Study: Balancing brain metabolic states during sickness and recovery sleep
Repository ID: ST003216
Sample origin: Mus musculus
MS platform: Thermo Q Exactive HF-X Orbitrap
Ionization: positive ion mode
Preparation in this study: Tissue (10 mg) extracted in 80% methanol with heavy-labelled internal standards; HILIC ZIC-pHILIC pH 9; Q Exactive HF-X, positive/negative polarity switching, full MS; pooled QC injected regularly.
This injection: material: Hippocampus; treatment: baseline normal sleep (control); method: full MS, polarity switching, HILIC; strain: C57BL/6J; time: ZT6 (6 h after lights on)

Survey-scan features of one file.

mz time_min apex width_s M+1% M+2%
170.1174 1.82 1.9e6 4 - -
141.0658 1.82 1.5e6 9 - -
151.0968 1.82 1.3e6 9 - -
188.1280 1.82 1.3e6 6 - -
260.1123 1.82 1.2e6 3 - -
144.1018 1.82 1.1e6 4 - -
165.1134 1.82 1.0e6 9 - -
160.0967 1.82 9.5e5 7 - -
174.1124 1.82 7.7e5 4 - -
213.1232 1.82 7.3e5 9 - -
174.1301 1.82 6.8e5 7 - -
207.1010 1.82 4.1e5 8 - -
248.2218 1.83 3.5e6 8 - -
204.0531 1.83 2.1e6 3 - -
106.0862 1.83 9.6e5 9 - -
298.0964 1.83 4.7e5 7 - -
304.2479 1.83 3.7e5 27 - -
232.1541 1.85 1.6e6 4 - -
239.1057 1.85 1.4e6 4 - -
212.0997 1.85 1.3e6 8 - -
387.3576 1.85 1.1e6 11 - -
554.3812 1.85 5.6e5 12 - -
268.2714 1.85 3.9e5 9 - -
126.0912 1.85 3.5e5 9 - -
210.1335 1.87 5.0e6 15 9 -
194.1174 1.87 2.6e6 9 - -
101.0709 1.87 2.1e6 10 - -
95.0603 1.87 1.1e6 5 - -
139.0502 1.87 9.0e5 12 - -
113.0709 1.87 8.3e5 5 - -
147.0804 1.87 6.6e5 8 - -
244.1177 1.87 6.2e5 9 - -
148.0967 1.87 6.2e5 11 - -
176.0923 1.87 6.2e5 5 - -
369.3511 1.87 5.3e5 9 - -
111.0552 1.87 4.8e5 5 - -
215.1031 1.87 3.9e5 5 - -
109.0760 1.87 3.8e5 5 - -
100.0392 1.87 3.6e5 7 - -
104.0787 1.87 3.1e5 11 - -
